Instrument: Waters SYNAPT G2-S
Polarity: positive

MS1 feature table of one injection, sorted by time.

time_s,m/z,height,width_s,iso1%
10,413.270,2.5e2,12,-
12,115.958,2.9e2,25,-
12,174.123,1.8e2,16,-
12,98.979,1.7e2,12,-
15,184.882,4.0e2,8,-
15,92.960,3.8e2,12,-
15,187.123,2.0e2,12,-
17,138.961,2.6e2,8,-
18,236.940,3.1e2,7,-
18,140.956,1.9e2,4,-
19,229.137,3.2e2,7,-
19,153.994,1.7e2,13,-
19,245.895,1.6e2,11,-
19,122.053,1.4e2,22,-
20,191.934,4.7e2,12,-
20,161.091,3.1e2,10,-
20,263.865,1.6e2,12,-
20,209.978,1.2e2,6,-
22,246.860,6.8e2,5,-
22,103.949,3.4e2,10,-
22,120.005,1.5e2,13,-
23,192.936,5.1e2,8,-
23,101.933,3.8e2,5,-
23,157.997,2.2e2,22,-
23,258.891,2.1e2,13,-
23,412.771,1.6e2,14,-
23,201.885,3.9e2,16,-
23,138.957,3.3e2,4,-
23,89.933,3.1e2,18,-
23,130.962,3.1e2,9,-
23,189.936,2.3e2,8,-
24,229.140,3.9e2,6,-
24,184.988,1.9e2,21,-
24,223.906,1.9e2,19,-
24,275.890,9.8e1,10,-
25,191.139,4.3e2,15,-
25,262.858,2.5e2,7,-
25,88.974,1.6e2,7,-
25,140.063,1.5e2,10,-
28,114.965,4.6e2,10,-
28,168.949,2.0e2,23,-
28,204.960,1.9e2,15,-
28,250.116,1.3e2,7,-
29,223.904,2.6e2,27,-
29,347.823,2.1e2,15,-
29,186.897,1.6e2,9,-
29,181.981,1.3e2,26,-
30,219.895,2.9e2,5,-
30,209.977,2.7e2,8,-
30,89.064,2.0e2,9,-
31,140.997,4.8e2,5,-
31,131.945,4.0e2,26,-
31,193.928,2.0e2,12,-
31,201.859,9.5e1,12,-
32,183.959,2.8e2,11,-
32,218.866,2.7e2,7,-
32,171.925,2.2e2,26,-
32,131.077,2.1e2,13,-
33,86.011,3.0e2,31,-
33,143.954,2.7e2,11,-
33,133.921,2.4e2,7,-
33,301.075,1.9e2,13,-
33,159.006,1.1e2,11,-
34,136.916,4.5e2,4,-
34,272.878,3.0e2,40,-
34,177.953,1.8e2,6,-
34,140.991,1.7e2,14,-
34,156.957,1.5e2,15,-
35,429.249,2.6e2,25,-
35,168.010,2.4e2,6,-
35,247.891,2.2e2,12,-
35,232.941,1.8e2,5,-
36,98.964,2.8e2,10,-
36,245.893,1.7e2,10,-
36,163.034,1.5e2,23,-
37,92.960,4.1e2,7,-
37,102.948,3.6e2,4,-
37,124.950,3.2e2,7,-
37,177.945,2.6e2,13,-
37,179.987,1.8e2,19,-
38,136.925,3.8e2,18,-
38,116.971,2.5e2,13,-
38,187.121,1.4e2,9,-
40,94.959,3.4e2,17,-
40,90.970,2.0e2,23,-
40,232.943,1.9e2,6,-
40,96.931,1.7e2,7,-
42,181.929,3.7e2,29,-
42,159.966,1.7e2,7,-
42,170.089,1.5e2,11,-
42,258.886,2.9e2,7,-
42,186.936,2.0e2,44,-
42,144.987,1.6e2,12,-
42,209.980,1.4e2,8,-
43,170.975,3.7e2,6,-
43,218.864,2.4e2,30,-
43,86.947,2.3e2,8,-
43,98.978,2.2e2,15,-
43,207.981,2.2e2,11,-
43,233.914,9.5e1,8,-
44,307.859,3.5e2,14,-
44,190.937,3.0e2,4,-
44,138.966,2.5e2,10,-
44,145.948,2.2e2,8,-
44,133.921,1.7e2,7,-
45,118.080,3.4e2,18,-
45,413.274,3.0e2,20,-
45,128.976,2.2e2,7,-
45,154.977,2.2e2,17,-
45,89.065,1.7e2,10,-
45,263.867,1.6e2,8,-
45,120.005,1.6e2,6,-
47,172.972,4.3e2,5,-
47,143.956,1.3e2,4,-
48,95.967,6.7e2,10,-
48,142.954,2.9e2,9,-
48,140.998,1.7e2,6,-
48,122.054,1.4e2,5,-
48,125.980,4.8e2,13,-
48,229.138,4.4e2,10,-
48,144.977,3.4e2,10,-
48,284.234,2.7e2,10,-
50,190.931,4.4e2,8,-
51,124.950,3.6e2,28,-
51,174.123,3.3e2,10,-
51,88.007,1.8e2,15,-
51,224.897,1.8e2,7,-
51,173.928,1.3e2,12,-
53,192.945,6.3e2,11,-
53,241.881,3.2e2,35,-
53,177.945,2.1e2,11,-
54,161.091,3.9e2,13,-
54,190.937,3.3e2,3,-
55,138.966,3.6e2,6,-
55,112.964,2.5e2,10,-
55,247.889,2.4e2,13,-
55,279.860,1.6e2,11,-
55,193.912,1.3e2,10,-
56,209.924,3.9e2,29,-
56,156.958,2.4e2,3,-
56,150.909,2.3e2,9,-
56,170.985,1.6e2,14,-
56,250.952,1.1e2,9,-
56,154.977,2.8e2,6,-
56,184.881,2.6e2,36,-
56,140.063,2.5e2,4,-
57,280.097,4.4e2,33,-
57,190.928,2.5e2,7,-
57,208.942,1.6e2,9,-
58,214.915,6.2e2,5,-
58,145.030,2.7e2,28,-
58,93.968,2.6e2,18,-
58,272.879,2.4e2,15,-
58,133.921,1.6e2,6,-
59,179.104,3.3e2,5,-
59,174.144,2.9e2,10,-
59,191.913,2.2e2,35,-
59,160.961,2.1e2,19,-
59,176.979,2.0e2,13,-
59,279.864,1.7e2,17,-
61,179.060,4.7e2,9,-
61,228.410,2.6e2,17,-
62,140.955,3.5e2,21,-
62,189.935,2.9e2,6,-
62,158.092,1.6e2,13,-
63,82.007,6.1e2,6,-
63,127.973,6.1e2,20,-
63,125.980,5.4e2,14,-
63,139.957,4.8e2,10,-
63,99.962,4.6e2,10,-
63,98.965,4.2e2,16,-
63,198.936,4.0e2,10,-
63,183.109,3.0e2,14,-
63,90.897,2.5e2,9,-
63,182.024,2.0e2,16,-
63,168.008,1.9e2,27,-
63,101.958,1.9e2,47,-
63,96.966,1.8e2,13,-
63,173.927,1.4e2,10,-
66,127.950,2.3e2,7,-
66,170.924,2.1e2,17,-
66,97.984,1.7e2,13,-
66,280.874,1.6e2,15,-
68,200.141,4.4e2,9,-
68,199.177,3.5e2,26,-
68,115.956,1.4e2,10,-
68,179.913,1.3e2,10,-
69,195.908,5.7e2,17,-
69,413.273,2.8e2,9,-
70,142.955,2.5e2,16,-
70,154.985,1.7e2,26,-
70,197.125,1.0e2,14,-
72,103.949,2.4e2,19,-
74,140.961,6.7e2,9,-
74,176.123,6.0e2,9,-
74,268.909,5.6e2,7,-
74,162.932,3.0e2,11,-
76,162.432,4.5e2,9,-
76,89.065,2.2e2,18,-
76,98.962,1.8e2,21,-
79,172.129,2.2e2,46,-
79,185.880,1.9e2,12,-
81,191.139,4.0e2,39,-
81,141.930,3.1e2,29,-
81,129.928,2.2e2,11,-
81,204.886,1.5e2,36,-
83,229.140,3.8e2,16,-
83,174.144,1.6e2,29,-
84,161.007,3.9e2,7,-
84,139.956,3.1e2,6,-
84,158.091,1.8e2,14,-
84,234.932,1.3e2,16,-
84,135.922,1.2e2,7,-
86,195.908,6.4e2,5,-
86,284.236,3.3e2,32,-
86,92.960,1.7e2,18,-
86,105.027,1.3e2,9,-
87,192.155,5.5e2,19,-
87,183.107,2.9e2,10,-
87,117.047,2.7e2,9,-
87,118.080,1.7e2,9,-
87,296.913,1.5e2,10,-
87,182.981,1.4e2,9,-
88,111.962,5.6e2,14,-
88,199.177,2.5e2,14,-
88,86.011,2.5e2,34,-
88,115.001,2.4e2,14,-
88,207.983,1.8e2,47,-
88,170.090,1.7e2,29,-
88,176.979,1.7e2,12,-
91,98.978,3.0e2,12,-
91,192.943,2.8e2,16,-
91,268.911,2.7e2,40,-
91,177.943,2.3e2,56,-
93,104.002,6.5e2,32,-
93,487.193,5.2e2,6,-
93,145.100,3.9e2,22,-
93,514.214,3.0e2,15,-
93,125.966,1.1e2,20,-
95,280.869,1.9e2,25,-
95,156.956,1.8e2,24,-
95,258.886,1.6e2,12,-
95,131.945,1.5e2,39,-
97,143.954,3.7e2,18,-
97,223.905,2.1e2,31,-
97,250.952,1.6e2,17,-
99,162.931,2.4e2,29,-
99,88.975,1.4e2,17,-
101,304.049,6.3e2,11,-
101,559.195,6.2e2,15,-
101,575.168,5.1e2,13,-
101,140.960,4.0e2,11,-
101,204.478,3.5e2,17,-
101,492.208,3.2e2,13,-
101,150.909,1.9e2,27,-
104,184.988,3.0e2,19,-
104,136.916,2.5e2,29,-
104,179.061,2.1e2,22,-
104,209.978,1.6e2,15,-
106,230.887,6.0e2,47,-
106,193.926,4.4e2,9,-
106,114.960,4.3e2,34,-
106,88.007,2.5e2,18,-
106,140.062,2.5e2,22,-
106,116.966,2.1e2,25,-
106,258.883,1.5e2,15,-
108,142.955,4.8e2,8,-
108,154.978,3.2e2,11,-
108,229.137,2.9e2,32,-
108,213.884,2.0e2,19,-
108,193.903,1.8e2,18,-
108,106.986,1.4e2,13,-
110,127.973,5.7e2,50,-
110,161.092,3.5e2,29,-
110,127.949,2.7e2,7,-
110,138.958,2.6e2,24,-
110,182.025,1.7e2,25,-
110,105.026,1.4e2,12,-
112,284.237,4.8e2,18,-
112,172.129,2.5e2,23,-
112,91.048,1.4e2,11,-
115,116.970,5.2e2,22,-
115,157.996,2.4e2,18,-
115,136.070,2.2e2,22,-
115,124.949,1.3e2,18,-
115,135.111,1.2e2,14,-
115,156.975,1.1e2,27,-
117,246.862,5.3e2,16,-
117,200.142,3.8e2,36,-
117,181.928,2.6e2,22,-
117,173.073,2.1e2,14,-
117,307.861,1.8e2,15,-
117,262.860,1.7e2,33,-
118,272.880,2.5e2,14,-
118,130.961,1.8e2,17,-
119,166.954,4.8e2,6,-
119,277.876,2.0e2,12,-
119,114.954,1.4e2,25,-
119,174.122,1.3e2,6,-
120,194.114,6.4e2,11,-
120,136.925,4.7e2,10,-
120,172.971,2.3e2,6,-
120,168.008,2.2e2,29,-
120,131.077,1.7e2,15,-
120,135.985,1.6e2,18,-
120,115.956,1.2e2,11,-
120,195.998,1.1e2,29,-
122,110.002,3.8e2,8,-
122,186.937,2.6e2,9,-
122,241.881,1.7e2,29,-
122,90.969,1.3e2,16,-
123,78.977,3.0e2,5,-
123,116.022,2.6e2,12,-
123,109.963,1.8e2,20,-
123,295.899,1.2e2,14,-
124,184.991,2.8e2,8,-
124,179.058,2.2e2,28,-
124,187.122,1.8e2,12,-
126,140.993,5.0e2,12,-
126,192.945,4.0e2,20,-
126,301.077,2.5e2,15,-
126,143.957,1.3e2,11,-
129,141.977,4.3e2,15,-
129,151.917,2.9e2,40,-
129,190.940,2.2e2,16,-
129,86.011,2.1e2,15,-
130,184.880,1.4e2,40,-
130,159.112,1.1e2,17,-
131,183.109,2.3e2,29,-
131,144.976,2.3e2,34,-
131,220.933,1.7e2,8,-
133,104.002,6.7e2,21,-
133,134.936,3.9e2,7,-
133,140.962,3.8e2,21,-
133,140.062,1.6e2,19,-
133,177.954,1.1e2,12,-
133,298.879,7.1e1,10,-
134,139.958,3.3e2,22,-
134,413.274,2.6e2,40,-
134,86.946,2.0e2,33,-
134,284.297,1.9e2,21,-
134,122.054,1.7e2,41,-
134,279.864,1.5e2,12,-
135,114.961,3.0e2,19,-
135,179.061,2.8e2,14,-
135,219.933,2.2e2,8,-
135,197.126,1.7e2,17,-
137,131.998,2.4e2,10,-
137,173.926,1.8e2,11,-
138,95.967,5.6e2,12,-
138,192.936,4.7e2,12,-
138,316.870,1.3e2,13,-
141,140.996,5.2e2,14,-
141,131.076,1.6e2,9,-
141,202.893,1.4e2,12,-
143,85.958,9.6e1,11,-
144,246.860,3.9e2,15,-
144,149.018,3.6e2,21,-
144,232.889,2.6e2,5,-
144,172.128,2.4e2,12,-
144,182.026,1.9e2,16,-
144,120.005,1.9e2,21,-
144,114.978,1.6e2,41,-
144,68.975,1.1e2,12,-
144,133.059,1.1e2,17,-
144,201.884,1.0e2,15,-
145,156.037,4.6e2,7,-
145,157.997,3.2e2,7,-
145,163.034,3.1e2,11,-
145,212.915,1.6e2,9,-
146,199.177,3.5e2,19,-
146,105.027,2.2e2,19,-
146,139.975,1.9e2,16,-
146,140.989,1.8e2,10,-
146,86.011,1.7e2,4,-
146,282.906,1.5e2,20,-
146,166.990,1.3e2,8,-
146,157.078,1.1e2,23,-
147,209.979,2.8e2,39,-
147,152.973,2.3e2,19,-
147,177.944,2.1e2,9,-
147,181.928,1.9e2,7,-
147,70.935,1.1e2,12,-
148,184.989,4.4e2,8,-
148,241.883,1.9e2,15,-
148,197.125,1.8e2,16,-
149,298.880,3.0e2,8,-
149,115.973,1.8e2,6,-
149,195.997,1.6e2,16,-
149,235.167,1.4e2,12,-
149,94.954,1.3e2,11,-
149,156.884,1.0e2,10,-
150,229.139,3.5e2,37,-
150,154.978,3.4e2,11,-
150,262.861,1.9e2,12,-
150,270.917,1.4e2,12,-
150,189.938,1.2e2,20,-
151,149.020,3.5e2,11,-
151,179.060,2.8e2,27,-
151,301.079,2.5e2,9,-
